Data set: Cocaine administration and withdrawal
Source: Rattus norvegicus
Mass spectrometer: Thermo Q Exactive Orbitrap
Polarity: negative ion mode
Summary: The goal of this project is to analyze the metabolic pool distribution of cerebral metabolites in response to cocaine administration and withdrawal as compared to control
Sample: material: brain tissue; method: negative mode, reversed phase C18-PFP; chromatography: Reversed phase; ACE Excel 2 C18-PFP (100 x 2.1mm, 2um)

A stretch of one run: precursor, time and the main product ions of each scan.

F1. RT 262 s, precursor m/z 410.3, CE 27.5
127.9 (16), 281.2 (100), 282.2 (14), 364.8 (4), 366.2 (13), 367.1 (5), 392.1 (80), 393.2 (17)

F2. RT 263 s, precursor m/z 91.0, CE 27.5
58.9 (5), 71.0 (6), 88.9 (3), 91.0 (100)

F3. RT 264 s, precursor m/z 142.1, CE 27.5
58.0 (1), 71.0 (1), 97.0 (1), 99.0 (1), 100.8 (2), 112.9 (2), 114.1 (1), 127.0 (3), 142.1 (100)

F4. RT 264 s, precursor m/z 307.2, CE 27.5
233.1 (4), 245.2 (3), 257.1 (3), 259.2 (100), 260.4 (22), 261.2 (87), 262.2 (20), 263.1 (8), 279.0 (9), 289.1 (9)

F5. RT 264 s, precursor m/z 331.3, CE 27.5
161.9 (20), 189.2 (5), 243.3 (26), 244.3 (6), 269.2 (64), 270.3 (11), 287.2 (100), 288.2 (15), 313.2 (28), 314.2 (6)

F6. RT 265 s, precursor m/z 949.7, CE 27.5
779.4 (9), 912.8 (85), 913.8 (20), 918.8 (28), 919.8 (11), 927.7 (85), 928.6 (21), 934.4 (71), 935.2 (100), 936.2 (7)

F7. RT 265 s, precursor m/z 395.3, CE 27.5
245.1 (30), 333.1 (39), 350.5 (100), 351.4 (28), 352.2 (32), 359.3 (35), 366.0 (38), 376.2 (82), 377.3 (82), 378.2 (44)

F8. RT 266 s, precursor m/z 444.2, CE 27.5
128.0 (51), 146.0 (70), 271.3 (25), 314.3 (19), 315.2 (60), 316.1 (8), 400.3 (43), 401.2 (22), 426.1 (100), 427.2 (46)

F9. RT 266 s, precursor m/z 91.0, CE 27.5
58.9 (6), 70.9 (8), 89.0 (4), 90.9 (100)

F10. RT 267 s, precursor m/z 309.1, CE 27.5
247.1 (100), 248.2 (9), 265.2 (4), 291.2 (58), 292.3 (4)

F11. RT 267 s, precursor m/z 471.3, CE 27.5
154.1 (22), 318.7 (14), 341.2 (62), 391.4 (12), 411.5 (13), 426.4 (53), 427.2 (19), 452.2 (50), 453.1 (100), 454.1 (41)

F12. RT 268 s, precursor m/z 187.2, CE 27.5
58.9 (100), 125.1 (9), 127.2 (6), 141.1 (4), 143.1 (6), 144.1 (4), 155.0 (4), 168.3 (3), 169.1 (10), 187.1 (5)

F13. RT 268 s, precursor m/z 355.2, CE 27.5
162.0 (5), 193.1 (5), 311.1 (100)

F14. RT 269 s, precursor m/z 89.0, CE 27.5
89.0 (100)

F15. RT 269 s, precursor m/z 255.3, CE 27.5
138.9 (19), 209.0 (18), 210.1 (76), 211.2 (100), 212.2 (21), 224.2 (22), 228.0 (19), 236.0 (18), 237.0 (70), 255.1 (78)

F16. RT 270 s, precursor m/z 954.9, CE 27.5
928.6 (17), 931.5 (23), 933.8 (17), 937.4 (100), 940.2 (7)

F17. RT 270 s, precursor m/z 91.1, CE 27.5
59.1 (5), 70.9 (6), 89.0 (4), 91.0 (100)

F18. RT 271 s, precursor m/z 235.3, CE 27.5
78.9 (100), 177.1 (4), 191.1 (6), 217.1 (8), 220.2 (26)

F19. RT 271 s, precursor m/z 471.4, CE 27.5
195.0 (6), 341.4 (5), 343.4 (14), 392.3 (4), 396.4 (28), 397.3 (4), 426.1 (5), 427.3 (5), 453.4 (100), 454.3 (29)

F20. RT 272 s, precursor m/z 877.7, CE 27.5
542.3 (14), 687.4 (9), 693.7 (10), 823.3 (21), 859.6 (15), 861.2 (28), 864.2 (100), 865.0 (12), 867.0 (44), 867.7 (26)

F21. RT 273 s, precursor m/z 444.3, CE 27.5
127.9 (28), 146.0 (46), 225.1 (17), 271.2 (24), 314.2 (32), 315.1 (25), 400.3 (85), 401.3 (25), 426.2 (100), 427.3 (27)

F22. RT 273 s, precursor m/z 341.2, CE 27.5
223.1 (100), 241.1 (4), 297.2 (17), 298.2 (15), 323.1 (5)

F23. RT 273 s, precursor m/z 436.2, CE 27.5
233.0 (53), 272.1 (62), 298.1 (36), 340.2 (59), 360.3 (29), 377.0 (31), 391.1 (48), 392.5 (100), 417.2 (39), 419.1 (40)

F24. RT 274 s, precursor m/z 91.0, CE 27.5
59.0 (3), 71.0 (8), 89.0 (4), 91.0 (100)

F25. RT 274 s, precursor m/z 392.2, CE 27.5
274.2 (32), 318.1 (20), 348.2 (100), 349.2 (9)

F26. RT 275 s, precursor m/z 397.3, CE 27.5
241.1 (37), 288.2 (41), 322.2 (35), 323.2 (52), 352.2 (100), 353.1 (95), 354.1 (96), 370.8 (65), 379.5 (43), 380.5 (75)

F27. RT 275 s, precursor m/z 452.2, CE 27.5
154.0 (100), 297.2 (34)

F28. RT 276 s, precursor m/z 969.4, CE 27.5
603.2 (43), 671.2 (39), 764.5 (67), 825.5 (43), 855.7 (50), 858.3 (55), 946.4 (47), 947.2 (100), 950.7 (92), 951.4 (48)

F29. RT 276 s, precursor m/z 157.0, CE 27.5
157.0 (100)

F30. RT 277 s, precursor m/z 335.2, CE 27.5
101.0 (19), 187.1 (57), 257.1 (56), 273.3 (55), 275.2 (98), 291.2 (20), 294.9 (100), 304.3 (13), 316.2 (19), 317.2 (93)

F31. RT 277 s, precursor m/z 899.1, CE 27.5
736.4 (20), 849.1 (16), 879.5 (15), 881.3 (45), 882.9 (40), 884.8 (25), 885.6 (100), 886.3 (28), 887.0 (23), 888.5 (17)

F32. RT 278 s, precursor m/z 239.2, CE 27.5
83.0 (4), 128.9 (70), 155.1 (4), 195.2 (15), 221.1 (100), 222.2 (8)

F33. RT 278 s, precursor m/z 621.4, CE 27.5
535.4 (100), 536.5 (26), 559.5 (63), 560.5 (21), 577.3 (4), 603.4 (52), 604.4 (18)

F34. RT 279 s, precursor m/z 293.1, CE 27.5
221.1 (26), 236.1 (100)

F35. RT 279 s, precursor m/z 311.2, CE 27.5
249.3 (100), 250.3 (3), 293.2 (33)

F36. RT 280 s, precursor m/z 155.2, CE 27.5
111.0 (2), 112.0 (1), 113.0 (1), 113.9 (1), 124.9 (1), 127.1 (5), 136.0 (1), 137.1 (2), 146.0 (2), 155.3 (100)

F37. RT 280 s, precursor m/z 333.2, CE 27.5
203.1 (4), 205.1 (8), 217.1 (5), 259.2 (4), 283.3 (4), 285.1 (60), 286.3 (13), 287.2 (100), 288.2 (18), 315.2 (7)

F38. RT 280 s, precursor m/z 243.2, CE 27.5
125.1 (100), 169.0 (25)

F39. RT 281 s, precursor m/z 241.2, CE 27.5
169.1 (29), 171.0 (9), 181.1 (20), 195.2 (44), 196.2 (34), 197.1 (51), 222.2 (20), 223.2 (100), 224.0 (31), 241.1 (25)

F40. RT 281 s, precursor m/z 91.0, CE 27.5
59.0 (6), 70.8 (8), 89.0 (3), 90.9 (100)

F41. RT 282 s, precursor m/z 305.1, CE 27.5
249.1 (4), 250.2 (3), 251.1 (3), 261.1 (4), 263.0 (3), 277.0 (100), 278.1 (19)

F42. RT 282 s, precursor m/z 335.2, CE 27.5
271.3 (6), 273.2 (100), 274.3 (18), 291.2 (21), 292.4 (3), 295.0 (6), 299.1 (4), 317.2 (69), 318.2 (13)

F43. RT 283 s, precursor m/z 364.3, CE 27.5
246.1 (93), 247.2 (9), 264.2 (3), 290.1 (13), 319.0 (4), 320.2 (100), 321.3 (9)

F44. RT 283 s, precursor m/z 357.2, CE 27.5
297.2 (4), 313.2 (20), 314.2 (100), 339.1 (19)

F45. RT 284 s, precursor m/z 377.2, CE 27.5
297.3 (100), 298.3 (20)

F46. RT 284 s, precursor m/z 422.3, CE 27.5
123.9 (40), 151.0 (5), 203.0 (17), 231.9 (29), 256.1 (47), 257.1 (8), 316.1 (100), 317.2 (15), 406.3 (5), 407.2 (4)

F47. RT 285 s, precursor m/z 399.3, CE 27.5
295.0 (100), 307.1 (13), 324.3 (12), 336.6 (17), 353.0 (15), 354.2 (34), 355.1 (29), 380.4 (14), 381.2 (18), 382.2 (13)

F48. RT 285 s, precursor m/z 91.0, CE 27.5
59.0 (5), 70.9 (6), 89.0 (2), 90.9 (100)

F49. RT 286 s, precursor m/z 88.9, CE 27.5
87.9 (3), 88.9 (100)

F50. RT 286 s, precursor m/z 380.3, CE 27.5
128.1 (49), 251.2 (66), 252.1 (11), 334.9 (29), 336.2 (37), 337.1 (13), 349.2 (4), 361.4 (11), 362.2 (100), 363.2 (23)

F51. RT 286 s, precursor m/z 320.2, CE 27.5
276.1 (100), 277.3 (14)

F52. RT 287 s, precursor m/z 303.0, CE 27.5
231.1 (100), 259.0 (15)

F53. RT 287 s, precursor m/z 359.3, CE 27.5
203.2 (7), 271.3 (9), 281.2 (6), 297.2 (100), 298.3 (21), 315.2 (71), 316.2 (20), 323.2 (6), 341.2 (50), 342.2 (13)

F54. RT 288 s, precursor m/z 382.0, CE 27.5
337.2 (4), 348.1 (3), 349.1 (34), 350.0 (100)

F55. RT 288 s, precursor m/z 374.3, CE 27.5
255.2 (10), 296.2 (18), 299.3 (15), 312.2 (22), 329.1 (23), 330.1 (37), 331.2 (20), 355.2 (10), 356.2 (100), 357.3 (31)

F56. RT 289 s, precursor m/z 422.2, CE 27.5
123.9 (24), 202.9 (6), 232.1 (14), 256.0 (22), 316.1 (100), 317.2 (13), 406.2 (3)

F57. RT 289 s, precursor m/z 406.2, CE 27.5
288.2 (36), 306.2 (4), 332.1 (24), 362.2 (100), 363.2 (4)

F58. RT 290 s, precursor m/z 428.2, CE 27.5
265.1 (23), 266.2 (3), 327.1 (5), 354.1 (100), 383.1 (5), 384.2 (28), 385.3 (10), 409.3 (6)

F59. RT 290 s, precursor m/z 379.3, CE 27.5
272.9 (31), 305.3 (27), 334.1 (50), 335.0 (100), 336.0 (53), 343.4 (38), 348.1 (27), 360.2 (40), 361.2 (43), 363.3 (30)

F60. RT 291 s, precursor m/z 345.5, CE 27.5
271.1 (6), 280.4 (49), 281.4 (100), 282.4 (56), 283.4 (7), 313.2 (5), 324.4 (16), 325.4 (31), 326.5 (20), 327.4 (4)

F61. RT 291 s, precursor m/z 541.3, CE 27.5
361.2 (18), 379.2 (100), 380.3 (23), 421.2 (4), 451.6 (4), 478.2 (4), 496.2 (3), 507.9 (12), 509.1 (6), 523.4 (4)

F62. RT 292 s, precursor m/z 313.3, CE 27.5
251.2 (100), 252.3 (14), 295.1 (48), 296.2 (8)

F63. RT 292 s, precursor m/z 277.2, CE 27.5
205.1 (47), 206.2 (5), 221.2 (5), 233.1 (100), 234.1 (10)

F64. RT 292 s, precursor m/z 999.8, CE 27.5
980.4 (19), 982.7 (6), 985.3 (100)

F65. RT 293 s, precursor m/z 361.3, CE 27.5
299.3 (100), 300.3 (20), 317.3 (23), 318.4 (4), 325.3 (3), 343.2 (39), 344.2 (10)

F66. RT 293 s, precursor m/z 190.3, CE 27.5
189.5 (8), 190.2 (100)

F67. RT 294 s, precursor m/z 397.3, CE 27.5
277.3 (67), 316.4 (78), 335.2 (30), 336.2 (60), 352.2 (73), 353.2 (47), 354.3 (42), 378.3 (100), 379.2 (44), 380.3 (48)

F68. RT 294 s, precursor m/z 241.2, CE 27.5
82.9 (4), 110.9 (7), 128.9 (100), 195.2 (5), 197.1 (4), 223.1 (71), 224.1 (4)

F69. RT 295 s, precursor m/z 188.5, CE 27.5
125.0 (2), 129.0 (1), 145.3 (2), 169.3 (5), 170.2 (2), 188.2 (100)

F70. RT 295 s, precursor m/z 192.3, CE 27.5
191.2 (100), 192.3 (18)

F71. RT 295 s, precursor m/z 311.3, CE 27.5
139.0 (4), 171.1 (9), 193.1 (4), 211.2 (4), 267.2 (6), 293.2 (100), 294.3 (17)

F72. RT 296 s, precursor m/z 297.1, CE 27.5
97.0 (3), 151.0 (100), 179.1 (3), 225.1 (44), 241.1 (4)

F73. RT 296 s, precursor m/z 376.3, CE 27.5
301.1 (19), 314.3 (13), 331.3 (14), 343.2 (75), 344.1 (19), 357.4 (18), 358.3 (100), 359.3 (38), 360.3 (32), 361.3 (14)

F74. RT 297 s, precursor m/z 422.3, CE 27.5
123.9 (37), 150.9 (4), 203.0 (17), 232.1 (22), 256.0 (29), 314.2 (4), 316.2 (100), 317.1 (15), 377.2 (5), 392.2 (4)

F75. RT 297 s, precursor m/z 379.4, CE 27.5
153.9 (38), 293.1 (35), 305.1 (21), 306.1 (40), 317.1 (21), 334.1 (66), 335.0 (100), 360.2 (26), 361.1 (65), 362.2 (57)

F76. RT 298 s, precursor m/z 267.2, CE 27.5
84.9 (9), 157.1 (40), 167.0 (17), 179.1 (90), 180.2 (13), 181.0 (19), 222.6 (19), 223.2 (87), 224.2 (22), 249.1 (100)

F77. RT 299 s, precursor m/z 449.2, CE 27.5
243.0 (20), 285.3 (4), 355.2 (6), 385.2 (100), 386.2 (21), 404.2 (10), 431.2 (9), 432.3 (5)

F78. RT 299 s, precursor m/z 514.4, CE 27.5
351.4 (2), 353.2 (6), 354.3 (3), 369.5 (2), 371.3 (3), 412.4 (2), 430.4 (2), 496.3 (9), 497.4 (2), 514.3 (100)

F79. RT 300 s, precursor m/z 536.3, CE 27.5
518.3 (100), 519.3 (24)

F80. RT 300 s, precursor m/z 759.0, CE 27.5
247.4 (34), 362.4 (23), 379.1 (100), 380.3 (22), 473.4 (41), 475.3 (24), 481.3 (26), 586.2 (75), 616.5 (30), 660.5 (36)

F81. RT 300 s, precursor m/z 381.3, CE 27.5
154.1 (10), 197.2 (11), 258.8 (12), 266.2 (18), 301.2 (11), 337.3 (100), 344.0 (8), 349.1 (10), 362.4 (89), 381.4 (13)

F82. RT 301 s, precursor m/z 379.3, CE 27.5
137.0 (79), 234.9 (37), 236.2 (36), 260.0 (40), 318.4 (68), 335.4 (96), 343.6 (100), 360.3 (51)

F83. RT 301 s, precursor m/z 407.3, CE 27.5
289.2 (13), 325.2 (7), 327.2 (14), 343.2 (83), 344.5 (27), 345.2 (100), 346.2 (28), 353.2 (14), 371.2 (11), 389.1 (8)

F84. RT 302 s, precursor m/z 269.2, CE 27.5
169.0 (35), 195.1 (8), 221.1 (6), 223.2 (37), 224.1 (6), 233.1 (6), 249.2 (10), 250.3 (9), 251.2 (100), 252.1 (17)

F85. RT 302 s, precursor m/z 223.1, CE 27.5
95.9 (17), 98.0 (4), 123.9 (11), 141.0 (100), 195.2 (8), 205.2 (6)

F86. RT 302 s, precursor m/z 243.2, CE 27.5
141.1 (13), 197.1 (100), 198.2 (4), 199.2 (3), 207.2 (7), 223.1 (7), 225.2 (13)

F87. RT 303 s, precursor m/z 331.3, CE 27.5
313.3 (100), 314.3 (21), 331.3 (5)

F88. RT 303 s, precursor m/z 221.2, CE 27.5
123.1 (5), 177.1 (100), 203.0 (8)

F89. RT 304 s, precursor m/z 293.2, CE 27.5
171.1 (8), 221.2 (5), 235.2 (13), 236.1 (9), 249.1 (8), 275.2 (100)

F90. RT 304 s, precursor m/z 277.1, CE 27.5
205.1 (58), 233.1 (100)

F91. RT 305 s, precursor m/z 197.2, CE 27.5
153.2 (2), 165.0 (1), 179.2 (27), 180.3 (2), 197.1 (100)

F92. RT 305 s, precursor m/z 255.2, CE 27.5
97.0 (4), 112.9 (26), 141.2 (100), 210.3 (6), 211.3 (9), 221.2 (4), 236.0 (4), 237.1 (31), 255.3 (5)

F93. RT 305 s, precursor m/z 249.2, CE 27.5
205.1 (100), 206.1 (8)

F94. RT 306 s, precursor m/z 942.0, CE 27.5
918.8 (16), 919.7 (11), 920.8 (7), 921.6 (12), 922.9 (47), 923.7 (60), 924.5 (100), 925.6 (77), 926.4 (55), 927.1 (28)

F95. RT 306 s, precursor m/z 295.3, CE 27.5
183.1 (8), 185.1 (67), 186.1 (6), 251.2 (5), 277.2 (100), 278.2 (16)

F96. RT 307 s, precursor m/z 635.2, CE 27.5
227.2 (3), 253.2 (5), 307.0 (10), 381.2 (4), 407.3 (100), 408.3 (11), 463.3 (7), 481.3 (23), 482.3 (4), 543.2 (12)

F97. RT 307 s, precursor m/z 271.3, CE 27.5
113.1 (3), 141.1 (8), 225.2 (50), 226.2 (10), 253.1 (100), 254.2 (19), 269.2 (4), 271.2 (3)

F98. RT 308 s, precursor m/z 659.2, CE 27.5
245.0 (10), 307.0 (7), 431.2 (100), 432.3 (17), 482.2 (5), 487.2 (9), 505.3 (25), 506.3 (6), 566.4 (5), 567.3 (12)

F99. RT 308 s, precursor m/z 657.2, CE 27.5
245.0 (32), 253.3 (12), 329.0 (50), 381.0 (4), 403.1 (8), 481.2 (100), 482.4 (19), 565.3 (53), 566.3 (12)

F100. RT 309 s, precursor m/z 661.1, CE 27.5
279.3 (5), 307.0 (9), 381.1 (6), 431.3 (14), 433.2 (100), 434.3 (10), 483.3 (6), 489.3 (11), 507.3 (22), 569.3 (9)
